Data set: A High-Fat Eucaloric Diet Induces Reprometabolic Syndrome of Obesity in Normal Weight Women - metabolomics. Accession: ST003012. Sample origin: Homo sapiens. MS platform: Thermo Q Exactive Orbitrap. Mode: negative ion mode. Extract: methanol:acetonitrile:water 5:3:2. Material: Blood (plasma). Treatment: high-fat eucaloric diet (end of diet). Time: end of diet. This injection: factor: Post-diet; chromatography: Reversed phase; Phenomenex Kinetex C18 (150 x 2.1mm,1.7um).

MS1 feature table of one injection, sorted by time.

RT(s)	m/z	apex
225	794.572	2.0e5
225	178.066	1.9e5
225	922.492	1.8e5
225	201.957	1.7e5
225	857.519	1.3e5
225	858.525	1.3e5
225	890.466	1.2e5
225	87.839	1.2e5
225	137.054	1.2e5
225	192.088	1.2e5
225	215.093	1.1e5
225	752.559	1.1e5
225	473.386	1.1e5
225	866.465	9.9e4
225	246.100	9.6e4
225	168.077	9.4e4
225	85.173	9.0e4
225	153.030	8.6e4
225	220.084	8.6e4
225	207.088	8.4e4
225	139.061	7.9e4
225	124.058	7.8e4
225	169.061	7.7e4
225	403.325	7.3e4
225	96.044	7.2e4
225	365.219	7.1e4
225	86.062	6.6e4
225	126.066	6.1e4
225	722.514	6.1e4
225	750.544	2.4e5
225	134.893	1.9e5
225	137.071	9.9e4
225	151.070	9.6e4
226	96.065	7.2e4
226	792.579	1.5e5
226	840.577	1.1e5
226	94.508	7.8e4
226	818.590	7.4e4
226	160.935	3.9e5
226	890.593	3.0e5
226	816.577	2.6e5
226	724.529	8.2e4
226	842.592	8.2e4
226	698.514	6.5e4
226	740.525	5.8e4
226	87.951	5.1e4
227	778.562	2.5e5
227	256.846	2.3e5
227	351.203	2.3e5
227	164.034	8.9e4
227	207.105	7.5e4
227	105.018	6.7e4
227	94.620	6.5e4
227	453.272	6.2e4
227	174.886	5.9e4
227	201.906	5.4e4
227	257.847	4.7e4
227	842.532	4.4e4
227	876.577	4.7e5
227	802.561	4.2e5
227	285.083	3.7e5
227	826.562	1.8e5
227	94.509	1.5e5
227	102.955	1.3e5
227	828.576	1.0e5
227	129.975	9.5e4
227	167.020	9.4e4
227	252.904	8.4e4
227	525.282	6.7e4
227	342.873	6.5e4
227	857.676	6.3e4
227	189.016	5.7e4
227	320.891	5.5e4
227	91.002	4.1e5
227	248.961	3.8e5
227	180.972	3.6e5
227	262.976	2.5e5
227	173.056	2.3e5
227	918.549	2.2e5
227	101.932	2.2e5
227	128.958	2.1e5
227	387.115	2.0e5
227	116.034	1.6e5
227	316.948	1.6e5
227	210.044	1.5e5
227	330.964	1.4e5
227	145.923	1.0e5
227	98.938	9.2e4
227	154.995	9.0e4
227	102.018	8.7e4
227	748.570	7.4e4
227	216.062	6.6e4
227	274.886	6.5e4
227	202.046	6.3e4
227	185.915	5.7e4
227	130.050	5.6e4
227	102.931	5.6e4
227	398.951	5.5e4
227	538.316	5.3e4
227	586.316	5.1e4
